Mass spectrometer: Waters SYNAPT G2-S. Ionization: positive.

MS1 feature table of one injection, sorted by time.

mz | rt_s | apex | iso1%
173.132 | 40 | 2.7e3 | -
183.102 | 40 | 1.7e3 | -
333.169 | 40 | 1.6e3 | -
267.158 | 40 | 1.5e3 | -
351.179 | 40 | 1.4e3 | -
263.128 | 40 | 1.3e3 | -
379.211 | 40 | 9.8e2 | -
180.138 | 40 | 6.3e2 | -
119.069 | 40 | 6.0e2 | -
111.080 | 40 | 5.8e2 | -
247.169 | 40 | 5.7e2 | -
165.055 | 41 | 2.6e3 | -
112.076 | 41 | 2.4e3 | -
163.123 | 41 | 1.6e3 | -
265.143 | 41 | 1.5e3 | -
365.196 | 41 | 1.3e3 | -
253.142 | 41 | 1.2e3 | -
361.199 | 41 | 1.2e3 | -
275.091 | 41 | 1.1e3 | -
258.084 | 41 | 9.9e2 | -
283.151 | 41 | 9.6e2 | -
251.127 | 41 | 9.1e2 | -
264.161 | 41 | 8.6e2 | -
277.181 | 41 | 8.3e2 | -
221.118 | 41 | 7.9e2 | -
213.111 | 42 | 2.1e3 | -
245.128 | 42 | 1.9e3 | -
157.102 | 42 | 1.9e3 | -
228.102 | 42 | 1.8e3 | -
146.096 | 42 | 1.4e3 | -
103.054 | 42 | 9.4e2 | -
319.226 | 42 | 6.3e2 | -
169.065 | 42 | 5.4e2 | -
177.055 | 43 | 2.6e3 | -
133.052 | 43 | 2.2e3 | -
249.185 | 43 | 1.7e3 | -
124.076 | 43 | 1.6e3 | -
347.185 | 43 | 1.5e3 | -
193.170 | 43 | 1.5e3 | -
377.195 | 43 | 1.0e3 | -
117.056 | 43 | 8.1e2 | -
169.100 | 43 | 7.9e2 | -
165.102 | 44 | 1.9e3 | -
166.086 | 44 | 1.9e3 | -
229.098 | 44 | 1.8e3 | -
203.081 | 44 | 1.0e3 | -
279.123 | 44 | 8.1e2 | -
202.087 | 44 | 6.6e2 | -
225.148 | 45 | 2.2e3 | -
179.154 | 45 | 2.2e3 | -
127.087 | 45 | 2.0e3 | -
139.087 | 45 | 1.8e3 | -
151.086 | 45 | 1.8e3 | -
201.103 | 45 | 1.3e3 | -
206.081 | 46 | 2.7e3 | -
180.102 | 46 | 2.5e3 | -
162.091 | 46 | 2.4e3 | -
195.149 | 46 | 2.4e3 | -
163.040 | 46 | 1.9e3 | -
181.133 | 46 | 1.9e3 | -
205.098 | 46 | 1.8e3 | -
138.091 | 46 | 1.6e3 | -
222.113 | 46 | 1.6e3 | -
179.118 | 46 | 1.4e3 | -
138.056 | 46 | 1.3e3 | -
249.122 | 46 | 1.3e3 | -
221.128 | 46 | 1.3e3 | -
213.161 | 46 | 1.2e3 | -
168.101 | 46 | 1.2e3 | -
291.121 | 46 | 1.0e3 | -
180.066 | 46 | 1.0e3 | -
220.097 | 46 | 9.1e2 | -
147.044 | 46 | 7.8e2 | -
233.130 | 46 | 7.7e2 | -
215.142 | 47 | 2.7e3 | -
128.062 | 47 | 2.7e3 | -
165.128 | 47 | 2.7e3 | -
265.179 | 47 | 2.7e3 | -
159.117 | 47 | 2.6e3 | -
225.124 | 47 | 2.6e3 | -
317.174 | 47 | 2.6e3 | -
205.122 | 47 | 2.6e3 | -
251.164 | 47 | 2.6e3 | -
175.112 | 47 | 2.6e3 | -
276.125 | 47 | 2.6e3 | -
251.139 | 47 | 2.5e3 | -
193.122 | 47 | 2.5e3 | -
248.129 | 47 | 2.5e3 | -
163.075 | 47 | 2.5e3 | -
249.149 | 47 | 2.5e3 | -
149.071 | 47 | 2.5e3 | -
192.102 | 47 | 2.4e3 | -
141.070 | 47 | 2.4e3 | -
115.054 | 47 | 2.4e3 | -
109.101 | 47 | 2.4e3 | -
240.159 | 47 | 2.3e3 | -
151.076 | 47 | 2.3e3 | -
193.098 | 47 | 2.3e3 | -
251.103 | 47 | 2.3e3 | -
207.101 | 47 | 2.3e3 | -
235.169 | 47 | 2.3e3 | -
208.134 | 47 | 2.2e3 | -
165.091 | 47 | 2.2e3 | -
185.131 | 47 | 2.2e3 | -
107.085 | 47 | 2.2e3 | -
194.081 | 47 | 2.2e3 | -
277.106 | 47 | 2.2e3 | -
221.154 | 47 | 2.2e3 | -
161.132 | 47 | 2.2e3 | -
245.118 | 47 | 2.1e3 | -
238.107 | 47 | 2.1e3 | -
236.092 | 47 | 2.1e3 | -
201.128 | 47 | 2.1e3 | -
217.158 | 47 | 2.1e3 | -
245.154 | 47 | 2.1e3 | -
236.128 | 47 | 2.1e3 | -
222.149 | 47 | 2.0e3 | -
161.096 | 47 | 2.0e3 | -
167.070 | 47 | 2.0e3 | -
233.118 | 47 | 2.0e3 | -
189.090 | 47 | 2.0e3 | -
173.096 | 47 | 2.0e3 | -
194.117 | 47 | 2.0e3 | -
177.091 | 47 | 2.0e3 | -
203.143 | 47 | 2.0e3 | -
238.143 | 47 | 1.9e3 | -
224.093 | 47 | 1.9e3 | -
244.098 | 47 | 1.9e3 | -
120.081 | 47 | 1.9e3 | -
153.102 | 47 | 1.9e3 | -
274.109 | 47 | 1.9e3 | -
147.080 | 47 | 1.9e3 | -
210.112 | 47 | 1.9e3 | -
224.128 | 47 | 1.8e3 | -
247.133 | 47 | 1.8e3 | -
229.157 | 47 | 1.8e3 | -
199.146 | 47 | 1.8e3 | -
155.083 | 47 | 1.8e3 | -
219.112 | 47 | 1.8e3 | -
143.086 | 47 | 1.8e3 | -
126.091 | 47 | 1.8e3 | -
212.128 | 47 | 1.8e3 | -
206.118 | 47 | 1.7e3 | -
201.163 | 47 | 1.7e3 | -
167.118 | 47 | 1.7e3 | -
247.170 | 47 | 1.7e3 | -
219.174 | 47 | 1.7e3 | -
135.092 | 47 | 1.6e3 | -
291.195 | 47 | 1.6e3 | -
261.148 | 47 | 1.6e3 | -
254.139 | 47 | 1.6e3 | -
279.157 | 47 | 1.6e3 | -
243.138 | 47 | 1.6e3 | -
231.113 | 47 | 1.6e3 | -
252.123 | 47 | 1.6e3 | -
187.112 | 47 | 1.5e3 | -
178.123 | 47 | 1.5e3 | -
171.115 | 47 | 1.5e3 | -
227.106 | 47 | 1.5e3 | -
129.069 | 47 | 1.5e3 | -
159.081 | 47 | 1.5e3 | -
226.107 | 47 | 1.5e3 | -
149.132 | 47 | 1.4e3 | -
191.082 | 47 | 1.4e3 | -
109.065 | 47 | 1.4e3 | -
139.112 | 47 | 1.4e3 | -
277.143 | 47 | 1.4e3 | -
258.115 | 47 | 1.4e3 | -
186.057 | 47 | 1.3e3 | -
117.070 | 47 | 1.3e3 | -
241.156 | 47 | 1.3e3 | -
329.174 | 47 | 1.3e3 | -
192.066 | 47 | 1.3e3 | -
276.160 | 47 | 1.3e3 | -
282.134 | 47 | 1.2e3 | -
239.176 | 47 | 1.2e3 | -
254.102 | 47 | 1.2e3 | -
263.164 | 48 | 2.6e3 | -
207.138 | 48 | 2.6e3 | -
328.209 | 48 | 2.4e3 | -
135.117 | 48 | 2.4e3 | -
200.127 | 48 | 2.1e3 | -
228.159 | 48 | 2.0e3 | -
217.122 | 48 | 2.0e3 | -
223.108 | 48 | 2.0e3 | -
254.175 | 48 | 1.8e3 | -
248.167 | 48 | 1.6e3 | -
193.085 | 48 | 1.5e3 | -
198.112 | 48 | 1.4e3 | -
293.137 | 48 | 1.4e3 | -
141.102 | 48 | 1.3e3 | -
232.098 | 48 | 1.3e3 | -
210.149 | 48 | 1.1e3 | -
322.167 | 48 | 1.1e3 | -
128.070 | 48 | 9.6e2 | -
284.185 | 48 | 7.8e2 | -
377.152 | 49 | 2.6e3 | -
134.096 | 49 | 2.5e3 | -
238.144 | 49 | 1.9e3 | -
253.159 | 49 | 1.6e3 | -
267.170 | 49 | 1.5e3 | -
220.133 | 49 | 8.8e2 | -
325.151 | 51 | 2.0e3 | -
288.180 | 51 | 1.9e3 | -
396.238 | 51 | 1.6e3 | -
300.162 | 51 | 9.5e2 | -
263.139 | 51 | 9.1e2 | -
272.130 | 51 | 6.4e2 | -
142.068 | 52 | 1.9e3 | -
190.070 | 52 | 8.7e2 | -
295.151 | 52 | 7.3e2 | -
161.060 | 52 | 5.4e2 | -
286.165 | 52 | 5.3e2 | -
281.149 | 53 | 2.5e3 | -
242.139 | 53 | 2.2e3 | -
271.097 | 53 | 2.1e3 | -
114.091 | 53 | 1.1e3 | -
299.055 | 53 | 9.5e2 | -
182.117 | 53 | 8.5e2 | -
168.083 | 53 | 6.2e2 | -
209.095 | 53 | 5.7e2 | -
234.113 | 53 | 4.9e2 | -
280.094 | 54 | 1.0e3 | -
178.050 | 54 | 8.6e2 | -
156.065 | 54 | 7.5e2 | -
265.122 | 54 | 7.3e2 | -
253.156 | 55 | 2.6e3 | -
200.164 | 55 | 1.4e3 | -
148.112 | 55 | 8.1e2 | -
252.088 | 55 | 5.6e2 | -
151.061 | 56 | 1.0e3 | -
243.134 | 56 | 6.0e2 | -
248.092 | 56 | 4.8e2 | -
287.195 | 57 | 4.9e2 | -
309.145 | 58 | 1.9e3 | -
138.045 | 58 | 8.1e2 | -
169.069 | 58 | 5.5e2 | -
835.238 | 59 | 1.2e3 | 54
182.129 | 59 | 5.7e2 | -
127.050 | 60 | 1.5e3 | -
687.200 | 60 | 1.2e3 | -
133.076 | 60 | 7.3e2 | -
286.110 | 60 | 6.2e2 | -
613.182 | 60 | 6.2e2 | -
158.096 | 60 | 5.8e2 | -
137.071 | 60 | 4.9e2 | -
334.337 | 61 | 1.6e3 | -
185.093 | 61 | 1.1e3 | -
135.055 | 61 | 7.8e2 | -
261.124 | 61 | 6.8e2 | -
104.057 | 61 | 6.6e2 | -
111.044 | 61 | 6.3e2 | -
281.052 | 61 | 6.2e2 | -
247.107 | 61 | 5.7e2 | -
230.119 | 61 | 5.4e2 | -
189.102 | 61 | 5.4e2 | -
279.096 | 61 | 5.1e2 | -
163.086 | 62 | 1.6e3 | -
255.134 | 62 | 1.4e3 | -
282.907 | 62 | 1.0e3 | -
151.087 | 62 | 9.3e2 | -
155.101 | 62 | 7.5e2 | -
178.097 | 62 | 6.4e2 | -
213.069 | 62 | 6.0e2 | -
121.076 | 62 | 6.0e2 | -
251.064 | 62 | 5.9e2 | -
141.073 | 62 | 5.8e2 | -
224.066 | 62 | 5.2e2 | -
761.220 | 63 | 1.3e3 | 49
362.369 | 63 | 1.3e3 | -
208.170 | 63 | 8.1e2 | -
253.162 | 63 | 7.5e2 | -
110.034 | 63 | 5.1e2 | -
233.128 | 63 | 5.0e2 | -
243.101 | 63 | 4.9e2 | -
123.064 | 63 | 4.8e2 | -
268.300 | 64 | 1.2e3 | -
284.331 | 64 | 1.2e3 | -
536.164 | 64 | 1.2e3 | 50
313.132 | 64 | 9.2e2 | -
355.069 | 64 | 8.3e2 | -
143.034 | 64 | 7.6e2 | -
305.303 | 64 | 7.6e2 | -
325.954 | 64 | 7.3e2 | -
388.394 | 64 | 4.9e2 | -
177.066 | 64 | 4.8e2 | -
209.092 | 65 | 1.4e3 | -
125.047 | 65 | 1.2e3 | -
298.147 | 65 | 7.6e2 | -
267.136 | 67 | 1.3e3 | -
237.134 | 67 | 1.1e3 | -
300.918 | 67 | 1.1e3 | -
142.097 | 67 | 9.8e2 | -
241.094 | 67 | 9.8e2 | -
487.507 | 67 | 7.7e2 | -
113.071 | 67 | 7.7e2 | -
284.944 | 67 | 7.2e2 | -
350.084 | 67 | 6.7e2 | -
341.926 | 67 | 6.0e2 | -
325.125 | 67 | 5.8e2 | -
284.148 | 67 | 5.7e2 | -
139.038 | 67 | 5.0e2 | -
192.113 | 67 | 4.9e2 | -
292.152 | 68 | 2.7e3 | 30
154.086 | 68 | 2.7e3 | -
112.087 | 68 | 2.2e3 | -
170.081 | 68 | 1.8e3 | -
250.094 | 68 | 1.7e3 | -
345.131 | 68 | 1.6e3 | -
228.123 | 68 | 1.3e3 | -
252.085 | 68 | 1.2e3 | -
212.091 | 68 | 1.2e3 | -
155.118 | 68 | 1.2e3 | -
311.166 | 68 | 8.3e2 | -
439.173 | 68 | 8.1e2 | -
330.107 | 68 | 7.3e2 | -
401.121 | 68 | 6.9e2 | -
485.084 | 68 | 6.8e2 | -
161.098 | 68 | 6.7e2 | -
306.131 | 68 | 6.7e2 | -
200.092 | 68 | 6.6e2 | -
283.123 | 68 | 5.9e2 | -
193.072 | 68 | 5.8e2 | -
230.102 | 68 | 5.4e2 | -
251.162 | 68 | 5.4e2 | -
284.092 | 68 | 5.3e2 | -
216.122 | 68 | 5.0e2 | -
371.110 | 68 | 4.8e2 | -
308.147 | 69 | 2.4e3 | -
303.132 | 69 | 2.3e3 | -
308.126 | 69 | 2.2e3 | 29
403.136 | 69 | 1.8e3 | -
329.156 | 69 | 1.8e3 | -
387.162 | 69 | 1.7e3 | -
146.071 | 69 | 1.7e3 | -
294.110 | 69 | 1.6e3 | -
180.088 | 69 | 1.3e3 | -
319.106 | 69 | 1.1e3 | -
248.114 | 69 | 1.0e3 | -
205.098 | 69 | 9.0e2 | -
301.124 | 69 | 8.6e2 | -
314.041 | 69 | 8.2e2 | -
330.014 | 69 | 8.0e2 | -
396.069 | 69 | 8.0e2 | -
426.160 | 69 | 7.8e2 | -
310.146 | 69 | 7.6e2 | -
373.183 | 69 | 7.4e2 | -
342.076 | 69 | 7.1e2 | -
234.085 | 69 | 6.6e2 | -
195.193 | 69 | 6.5e2 | -
164.082 | 69 | 6.5e2 | -
265.117 | 69 | 5.8e2 | -
381.153 | 69 | 5.7e2 | -
276.124 | 69 | 5.4e2 | -
423.199 | 69 | 5.0e2 | -
294.135 | 69 | 4.8e2 | -
346.169 | 69 | 4.6e2 | -
280.094 | 70 | 1.4e3 | -
385.089 | 70 | 1.3e3 | -
365.110 | 70 | 1.2e3 | -
126.066 | 70 | 1.1e3 | -
346.082 | 70 | 9.3e2 | -
185.081 | 70 | 8.6e2 | -
337.141 | 70 | 7.0e2 | -
221.091 | 70 | 6.7e2 | -
289.060 | 70 | 4.8e2 | -
230.079 | 71 | 1.8e3 | -
369.115 | 71 | 1.5e3 | -
179.081 | 71 | 1.4e3 | -
197.092 | 71 | 1.4e3 | -
493.073 | 71 | 9.4e2 | -
157.098 | 71 | 8.8e2 | -
397.089 | 71 | 8.8e2 | -
483.161 | 71 | 6.3e2 | -
299.160 | 71 | 6.2e2 | -
290.136 | 71 | 5.3e2 | -
381.115 | 71 | 5.2e2 | -
371.073 | 72 | 2.2e3 | -
253.118 | 72 | 2.0e3 | -
265.079 | 72 | 1.7e3 | -
250.045 | 72 | 1.5e3 | -
509.048 | 72 | 1.5e3 | -
181.108 | 72 | 1.4e3 | -
282.121 | 72 | 1.2e3 | -
280.152 | 72 | 1.2e3 | -
383.131 | 72 | 1.0e3 | -
497.151 | 72 | 8.7e2 | -
399.105 | 72 | 8.2e2 | -
429.187 | 72 | 8.1e2 | -
296.126 | 72 | 6.6e2 | -
237.067 | 72 | 5.9e2 | -
234.112 | 72 | 5.5e2 | -
304.136 | 72 | 5.5e2 | -
161.071 | 72 | 5.5e2 | -
459.125 | 72 | 5.2e2 | -
306.094 | 72 | 5.2e2 | -
264.121 | 73 | 2.6e3 | 28
327.141 | 73 | 2.5e3 | -
355.099 | 73 | 2.4e3 | -
343.115 | 73 | 2.2e3 | -
